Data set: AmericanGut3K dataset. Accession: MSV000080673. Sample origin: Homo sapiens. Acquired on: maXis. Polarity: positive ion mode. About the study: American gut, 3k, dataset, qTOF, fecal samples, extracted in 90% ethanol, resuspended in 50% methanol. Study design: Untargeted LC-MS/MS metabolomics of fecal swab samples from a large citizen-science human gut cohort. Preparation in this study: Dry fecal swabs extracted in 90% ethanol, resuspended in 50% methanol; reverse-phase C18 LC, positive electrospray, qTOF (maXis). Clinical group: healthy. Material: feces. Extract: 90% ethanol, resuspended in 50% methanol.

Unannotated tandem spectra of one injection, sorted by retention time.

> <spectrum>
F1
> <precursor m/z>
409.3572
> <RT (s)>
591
# m/z	Rel. Int.
97.0600	52
101.0681	56
107.0859	52
135.1208	94
172.0977	45
173.1067	213
185.1080	92
186.1132	188
187.1206	128
197.1056	56
199.1282	81
213.1394	67
341.2165	38
350.1989	40
394.3451	58
395.3590	56
407.0915	65
407.1917	47
407.2404	47
407.2722	63
409.3558	1000

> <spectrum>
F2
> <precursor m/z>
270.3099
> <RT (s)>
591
# m/z	Rel. Int.
85.1000	88
270.3136	1000

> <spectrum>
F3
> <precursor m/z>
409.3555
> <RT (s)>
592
# m/z	Rel. Int.
83.0837	124
95.0829	103
107.0890	79
109.0647	90
123.0788	83
147.1102	62
173.1048	141
173.1346	86
175.1463	59
185.1210	124
187.1244	293
188.1060	59
201.1227	79
205.1875	69
217.1952	69
351.1448	121
407.2001	138
409.3581	1000

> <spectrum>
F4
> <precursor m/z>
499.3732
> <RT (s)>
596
# m/z	Rel. Int.
87.0437	330
98.9816	62
104.9911	352
106.8963	48
119.0831	57
197.2173	53
226.1175	50
288.8647	41
289.1550	84
319.2141	45
355.3267	55
439.3478	41
448.5210	74
457.3426	127
458.3475	43
473.1867	41
496.2927	67
496.4073	38
496.5675	144
497.2334	86
499.3733	1000

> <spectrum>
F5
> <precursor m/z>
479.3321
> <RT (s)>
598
# m/z	Rel. Int.
94.0705	79
98.9832	398
168.0706	56
298.1844	73
311.1311	85
311.2838	76
312.1376	65
317.2469	45
329.1424	79
344.2198	56
348.3526	90
363.9361	73
433.4177	65
436.3670	59
438.0133	56
443.2234	54
459.2759	68
471.7581	59
477.2622	65
479.3260	1000

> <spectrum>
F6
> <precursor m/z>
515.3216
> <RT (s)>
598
# m/z	Rel. Int.
87.0430	892
130.0884	973
189.0076	703
275.2025	595
328.2068	432
339.2991	757
381.2982	703
427.3787	568
442.6842	1000
470.2932	541
512.2552	622
512.5022	811
513.2437	703
513.3007	622
513.3779	568
513.5083	919

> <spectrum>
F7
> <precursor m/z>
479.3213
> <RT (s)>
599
# m/z	Rel. Int.
98.9841	44
117.0894	44
131.0647	40
133.0824	46
165.0842	61
251.2755	32
265.7355	61
265.9655	40
311.1389	163
376.9632	42
404.2387	30
410.9978	40
419.1783	48
420.2448	36
431.3572	44
436.9963	49
444.3902	30
445.2284	40
461.2780	48
474.1849	36
476.2959	48
476.4073	36
477.2289	44
477.2752	40
477.3163	48
479.3227	1000

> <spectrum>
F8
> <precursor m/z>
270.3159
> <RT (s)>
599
# m/z	Rel. Int.
85.1034	55
102.0742	78
124.0836	76
170.1156	58
253.1166	76
270.3174	1000

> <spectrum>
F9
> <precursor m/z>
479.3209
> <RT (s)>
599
# m/z	Rel. Int.
85.1004	26
89.0603	33
121.1028	26
125.1334	35
159.1160	29
185.1148	39
226.0969	22
228.2671	33
242.8487	37
267.1718	31
290.3588	24
324.8792	20
411.0031	29
419.2310	21
421.1838	20
436.3615	25
436.9876	21
459.2718	19
475.3904	21
477.0180	19
477.2079	35
477.2474	39
479.3232	1000

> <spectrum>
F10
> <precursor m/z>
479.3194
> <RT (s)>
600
# m/z	Rel. Int.
85.1003	46
98.9862	104
116.9926	37
124.9400	56
140.9762	49
142.9432	35
161.1304	47
177.1077	59
187.1406	46
193.0840	40
232.8081	43
255.0768	66
264.8571	35
268.1710	40
302.1360	37
311.1385	101
352.1832	32
387.2290	43
431.3647	78
432.3486	34
436.9932	37
437.3597	30
440.0186	35
472.4565	43
472.5070	56
476.2776	30
476.3717	35
479.3246	1000

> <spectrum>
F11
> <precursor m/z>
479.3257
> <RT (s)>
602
# m/z	Rel. Int.
98.9860	212
111.1179	65
135.0948	53
140.0670	51
177.1183	58
202.1375	56
204.1172	77
254.9797	42
288.9465	53
301.1181	56
311.1370	167
349.2064	51
371.1579	65
397.2452	51
398.8751	51
431.3480	44
435.3560	79
440.3164	37
459.2667	42
468.8448	86
479.3250	1000

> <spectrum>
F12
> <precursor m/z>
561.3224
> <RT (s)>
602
# m/z	Rel. Int.
116.1089	38
119.0972	43
124.0867	41
131.0846	39
151.1083	44
191.0292	52
196.1087	35
210.1175	41
254.9866	32
282.2632	33
282.2801	50
305.2513	33
309.3278	49
310.3116	33
413.3556	68
415.2309	55
438.2166	33
445.3517	52
457.2802	46
503.3212	46
515.3165	85
531.4263	36
541.4089	33
546.5259	90
558.4338	38
559.3787	883
559.5162	216
561.3237	1000

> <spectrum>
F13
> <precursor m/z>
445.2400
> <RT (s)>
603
# m/z	Rel. Int.
163.1489	38
172.0328	85
285.1274	47
317.0927	36
341.1930	134
371.2361	54
399.2393	141
416.7485	43
427.3513	40
427.3734	47
443.3038	197
445.2398	1000

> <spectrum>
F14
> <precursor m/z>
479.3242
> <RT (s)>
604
# m/z	Rel. Int.
98.9821	1000
115.0725	455
124.9360	247
205.1300	234
207.1488	247
243.1329	312
261.1649	286
311.1321	234
312.1559	299
319.9498	299
326.2953	273
399.1987	286
431.3322	286
432.3429	273
435.3285	312
475.9883	221
476.2997	610
476.3918	286
477.2724	208
477.3589	260
477.4418	390

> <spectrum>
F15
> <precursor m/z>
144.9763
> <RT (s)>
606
# m/z	Rel. Int.
121.9645	1000
131.9620	188

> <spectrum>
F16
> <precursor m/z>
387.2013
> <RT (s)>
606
# m/z	Rel. Int.
118.0810	48
197.1141	49
218.9651	40
274.2611	48
283.1479	31
341.1942	164
342.2417	31
385.1763	28
385.2210	32
385.2604	229
385.3631	166
387.1987	1000

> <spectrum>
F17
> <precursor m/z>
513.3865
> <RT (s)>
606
# m/z	Rel. Int.
113.1323	321
130.0899	381
147.0389	1000
165.0444	369
190.8974	190
216.1674	214
256.2647	274
283.2791	452
340.1590	310
369.2240	262
371.2188	214
376.9926	369
378.3243	214
402.2350	238
427.2650	369
429.3203	214
449.2358	202
457.2783	310
462.3172	274
469.3238	321
483.4107	405
490.8032	321
508.7553	226
510.3935	678
511.3218	250
511.3806	250
511.4128	286
511.4756	238

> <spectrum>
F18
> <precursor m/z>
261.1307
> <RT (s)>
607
# m/z	Rel. Int.
90.9765	84
165.1006	87
220.1569	66
261.1304	1000

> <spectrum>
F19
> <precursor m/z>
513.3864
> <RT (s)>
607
# m/z	Rel. Int.
89.0615	54
95.0844	96
101.0607	52
137.0574	83
147.0350	158
148.0418	78
173.0991	65
179.1437	72
228.2282	54
256.2675	171
265.1073	52
289.1709	65
291.1481	62
320.1957	52
360.1854	90
381.0095	85
411.3305	59
413.3217	52
449.1908	52
457.3494	88
469.3619	80
509.5950	62
510.3692	54
511.2115	85
511.2634	67
511.3625	67
511.4526	152
513.3930	1000

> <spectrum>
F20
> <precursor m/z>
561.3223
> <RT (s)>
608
# m/z	Rel. Int.
107.9629	38
124.0891	33
125.0759	29
139.0692	29
282.2619	28
350.8075	21
357.1747	36
415.2263	27
457.2839	49
458.2747	24
469.2932	29
484.2019	21
490.9423	23
502.3163	54
513.3738	23
514.3732	32
515.3205	92
516.3247	32
543.6822	40
549.3496	35
554.9691	24
558.3780	22
559.3842	606
559.4677	21
559.5155	196
561.3247	1000

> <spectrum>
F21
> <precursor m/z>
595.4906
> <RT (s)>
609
# m/z	Rel. Int.
87.0468	66
117.0906	75
181.1218	43
200.1680	50
203.0965	41
217.1010	55
255.2273	48
258.8862	123
266.9136	37
282.2209	96
301.2805	75
362.0668	53
371.2209	46
450.1541	41
475.2480	53
507.3587	46
513.4003	53
525.0009	46
525.2839	84
539.0058	37
555.3484	46
575.4745	43
577.5006	41
592.3854	73
592.4271	114
593.3592	50
593.5378	53
595.4934	1000

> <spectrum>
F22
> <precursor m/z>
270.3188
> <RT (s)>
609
# m/z	Rel. Int.
142.0684	56
169.0885	68
187.1216	40
268.2674	56
270.3155	1000

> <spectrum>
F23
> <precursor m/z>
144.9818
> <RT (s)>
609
# m/z	Rel. Int.
121.9652	1000
131.9607	102
144.9811	296

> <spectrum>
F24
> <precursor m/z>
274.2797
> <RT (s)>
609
# m/z	Rel. Int.
99.0791	861
136.1194	778
174.1227	722
213.2361	556
215.0566	889
228.0306	1000
255.2513	528

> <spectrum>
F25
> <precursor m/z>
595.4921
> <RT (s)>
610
# m/z	Rel. Int.
87.0430	54
89.0574	64
178.1230	104
199.1669	48
250.1143	46
273.1748	36
285.2650	44
294.2008	32
296.1265	42
310.3055	42
311.3059	60
312.3021	32
314.2661	64
515.3148	44
525.4127	64
538.5039	46
554.3179	36
577.5272	42
592.2902	38
592.5219	44
593.2646	54
593.3405	64
593.3851	52
593.4938	34
595.4921	1000

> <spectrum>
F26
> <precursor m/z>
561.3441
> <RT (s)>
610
# m/z	Rel. Int.
87.0439	34
124.0883	52
156.9898	38
185.0727	31
195.0268	55
222.1409	50
226.9520	33
282.2675	55
283.2814	38
300.1401	53
419.2198	39
457.2773	34
489.1919	52
515.3229	156
516.3190	41
558.3539	49
558.4937	36
559.3812	1000
559.5174	163

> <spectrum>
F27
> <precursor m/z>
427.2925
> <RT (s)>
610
# m/z	Rel. Int.
115.0496	470
149.0822	394
165.0855	394
177.1283	288
205.1274	1000
211.1444	349
233.1507	667
425.2278	349
425.4341	303

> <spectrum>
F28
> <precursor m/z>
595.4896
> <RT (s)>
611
# m/z	Rel. Int.
135.1136	33
264.2642	35
283.2696	68
292.3019	33
319.2999	39
365.1198	66
371.2253	43
427.2739	54
469.2279	62
479.3477	52
517.5227	33
556.8192	54
575.5609	37
576.5526	41
592.1206	62
592.5594	85
592.6290	43
593.3331	72
593.5667	43
595.4899	1000

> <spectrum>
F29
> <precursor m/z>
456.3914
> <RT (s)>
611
# m/z	Rel. Int.
147.0882	78
186.1142	97
187.0366	132
188.0386	40
201.1379	1000
202.1417	295
218.1596	110
289.0979	65
289.1588	78
322.9672	40
338.1276	40
342.3014	105
368.1660	60
369.2252	50
372.9594	60
373.1873	60
453.3275	73
453.5146	40
454.3309	97
456.3948	825

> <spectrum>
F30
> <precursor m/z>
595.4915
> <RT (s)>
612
# m/z	Rel. Int.
115.0744	44
221.0911	61
226.9411	63
249.1303	63
254.2420	44
270.2663	53
284.2910	46
297.1603	66
399.2161	58
492.2236	56
499.0237	46
500.2148	46
527.2836	51
529.0302	56
534.5369	121
538.5169	58
545.3602	73
585.3370	68
591.2136	51
591.5161	70
592.5637	66
593.3163	63
593.4662	66
593.5670	134
593.6437	66
593.9243	46
595.4948	1000

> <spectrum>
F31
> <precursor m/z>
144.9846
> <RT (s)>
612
# m/z	Rel. Int.
121.9653	1000
131.9602	206
144.9846	200

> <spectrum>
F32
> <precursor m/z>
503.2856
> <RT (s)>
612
# m/z	Rel. Int.
85.0044	37
212.1999	75
225.1121	53
306.0726	67
399.2394	59
427.1907	47
437.1891	55
457.2794	151
483.3304	31
500.3445	61
501.3118	76
501.3891	61
501.7388	49
503.2867	1000

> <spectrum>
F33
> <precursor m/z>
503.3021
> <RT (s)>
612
# m/z	Rel. Int.
101.0677	333
212.9432	410
329.2072	257
387.8111	321
399.2411	462
437.2392	321
439.1958	269
457.2758	1000
458.2740	590
487.2842	205
495.4847	372
501.2696	423
501.3243	526
501.3765	680

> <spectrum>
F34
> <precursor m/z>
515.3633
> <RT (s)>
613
# m/z	Rel. Int.
80.9459	126
119.0039	144
133.0213	184
159.0800	121
234.8048	121
268.8075	109
278.9130	121
370.2288	126
400.1182	92
411.2717	132
412.2667	98
425.3361	126
425.6964	121
439.3574	92
443.3265	115
469.3202	172
488.2270	121
491.1169	103
496.2738	121
497.3716	167
508.8396	172
511.5733	98
513.3967	1000

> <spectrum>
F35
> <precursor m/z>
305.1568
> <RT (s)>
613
# m/z	Rel. Int.
80.0514	111
91.0514	70
124.1074	84
132.0644	114
236.0502	70
303.3123	107
305.1567	1000

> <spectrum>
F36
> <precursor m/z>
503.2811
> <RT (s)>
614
# m/z	Rel. Int.
177.8094	56
399.2353	50
409.2346	75
411.2115	35
420.3409	33
437.1890	62
457.2621	252
458.2695	42
464.9683	44
465.5028	35
487.2696	33
500.3685	40
501.3051	56
501.3821	38
503.2869	1000

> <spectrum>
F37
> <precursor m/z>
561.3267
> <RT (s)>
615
# m/z	Rel. Int.
87.0425	49
137.0951	37
175.1511	40
179.1364	37
184.0689	33
197.1515	75
203.1036	29
226.1188	32
241.1049	47
242.9540	30
263.2384	119
281.2595	40
283.2642	32
284.2664	30
400.2527	47
417.2501	37
457.2831	29
505.2839	52
509.3432	43
515.3221	125
516.3577	43
558.2105	33
559.2291	61
559.2751	102
559.3766	917
559.4719	44
559.5203	100
561.3256	1000

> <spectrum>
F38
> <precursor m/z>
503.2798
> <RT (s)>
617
# m/z	Rel. Int.
332.9728	28
358.2610	25
399.2337	61
411.2709	40
412.2719	51
415.2203	31
439.2189	37
457.2837	70
501.2993	112
501.3920	51
501.4458	27
503.2819	1000

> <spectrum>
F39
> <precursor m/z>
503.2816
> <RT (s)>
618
# m/z	Rel. Int.
162.1260	39
198.0799	81
202.9691	36
213.2097	36
242.0945	43
400.2426	36
437.2018	36
457.2786	113
458.9861	77
488.5190	57
500.4186	34
500.4863	72
501.3487	29
501.3788	36
503.2826	1000

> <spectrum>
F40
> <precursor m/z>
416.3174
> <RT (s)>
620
# m/z	Rel. Int.
76.0357	100
80.9506	114
109.0998	149
121.0974	73
131.0829	73
158.0804	118
159.1166	90
161.1331	156
177.1250	55
180.1438	83
184.1022	73
189.1648	249
281.2143	73
339.2628	97
341.2934	173
357.1629	76
369.2245	93
375.1582	73
414.1811	114
414.2842	73
414.4259	69
416.3174	1000

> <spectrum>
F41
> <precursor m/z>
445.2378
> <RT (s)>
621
# m/z	Rel. Int.
209.1838	51
333.0053	51
341.1915	46
343.1774	51
357.1901	53
377.2180	40
389.7016	84
397.2914	73
399.2326	154
400.2365	182
404.9501	51
425.0222	51
442.2661	40
443.2260	66
443.2923	157
443.3272	235
445.2431	1000

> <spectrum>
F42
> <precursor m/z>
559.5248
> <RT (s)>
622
# m/z	Rel. Int.
87.0464	355
89.0582	316
122.0695	461
203.1235	342
307.1028	421
351.9031	474
391.2036	276
397.9257	487
412.6856	289
415.2486	382
422.3790	237
425.0631	303
429.3677	421
438.1924	289
444.8231	250
469.3140	263
497.2804	434
515.2531	329
515.3180	461
516.3334	605
538.5510	342
550.6001	263
553.5535	224
556.3310	421
556.3842	1000
557.2522	211
557.3567	605

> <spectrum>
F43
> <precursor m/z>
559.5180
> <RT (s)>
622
# m/z	Rel. Int.
87.0424	151
135.1095	56
163.1452	78
203.1333	52
217.1777	50
219.1770	99
257.1933	62
261.1559	81
263.2337	83
281.2896	43
283.2675	70
285.1259	41
286.9884	39
380.2690	76
409.7955	54
415.3060	41
431.3410	43
516.4383	43
518.9685	41
522.2015	54
526.2785	50
556.3569	39
556.3917	64
557.0013	54
557.2970	39
557.3716	153
557.5368	39
559.5222	1000

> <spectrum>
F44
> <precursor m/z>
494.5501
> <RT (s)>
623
# m/z	Rel. Int.
105.0699	440
147.1129	520
175.1507	500
184.9729	580
187.0362	1000
240.2273	540
270.3097	400
277.2130	340
280.0823	440
311.1364	320
317.8382	340
318.7830	540
437.0795	340
453.3323	380
492.5452	520

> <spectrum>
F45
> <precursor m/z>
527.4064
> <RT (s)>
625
# m/z	Rel. Int.
161.0568	172
162.0639	74
206.1304	64
208.9633	108
263.2033	98
275.1943	57
311.2763	88
327.2103	115
348.0949	68
440.9786	54
459.9998	74
467.0152	74
479.8918	108
486.9826	118
489.2772	84
507.4199	74
524.3328	155
524.4090	68
524.5921	132
525.2872	1000
527.4065	861

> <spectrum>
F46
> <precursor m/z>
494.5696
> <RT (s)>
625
# m/z	Rel. Int.
98.9857	54
158.9625	40
171.0656	33
226.9518	33
229.2242	40
240.1927	35
242.2898	29
270.3134	24
283.1670	46
336.7886	22
365.3190	27
450.9996	66
454.0846	28
494.5665	1000

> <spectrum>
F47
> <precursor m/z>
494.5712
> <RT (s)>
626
# m/z	Rel. Int.
105.0669	35
177.1159	39
183.0650	27
187.0332	43
216.1018	28
219.8588	30
232.7987	30
283.2637	20
309.9422	32
322.9693	20
326.9328	26
354.8171	26
433.2611	21
437.1885	48
437.2285	24
453.3330	23
455.2662	23
478.4415	41
479.3632	33
492.3105	39
492.3835	23
492.5581	22
494.5678	1000

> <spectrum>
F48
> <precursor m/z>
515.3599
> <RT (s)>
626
# m/z	Rel. Int.
253.1432	364
259.2342	309
282.2834	582
310.9680	727
314.9687	509
322.3322	436
408.2697	491
449.1700	672
470.3231	709
496.4825	600
509.8878	327
512.3917	782
512.4734	345
512.5089	600
513.3243	1000

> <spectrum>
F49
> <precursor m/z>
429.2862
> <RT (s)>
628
# m/z	Rel. Int.
135.0823	80
165.0920	105
172.1356	70
294.7162	54
294.9806	61
299.1450	64
354.3331	83
385.2304	73
427.3024	1000
429.2865	277

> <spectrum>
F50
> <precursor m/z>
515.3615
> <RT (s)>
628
# m/z	Rel. Int.
90.9772	78
185.1354	52
225.0480	95
256.2619	86
257.2621	56
279.1187	50
283.2469	45
287.1402	56
311.3016	69
318.9617	37
321.2113	47
361.8305	43
387.2461	60
450.9881	47
471.2357	58
512.3702	39
512.5020	37
513.3402	45
513.3937	73
513.5075	71
515.3606	1000

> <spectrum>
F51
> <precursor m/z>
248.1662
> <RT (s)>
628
# m/z	Rel. Int.
124.0853	1000
125.0891	154
166.1115	62
190.1160	70
204.7571	78
206.1408	185
246.2415	51
248.1622	95
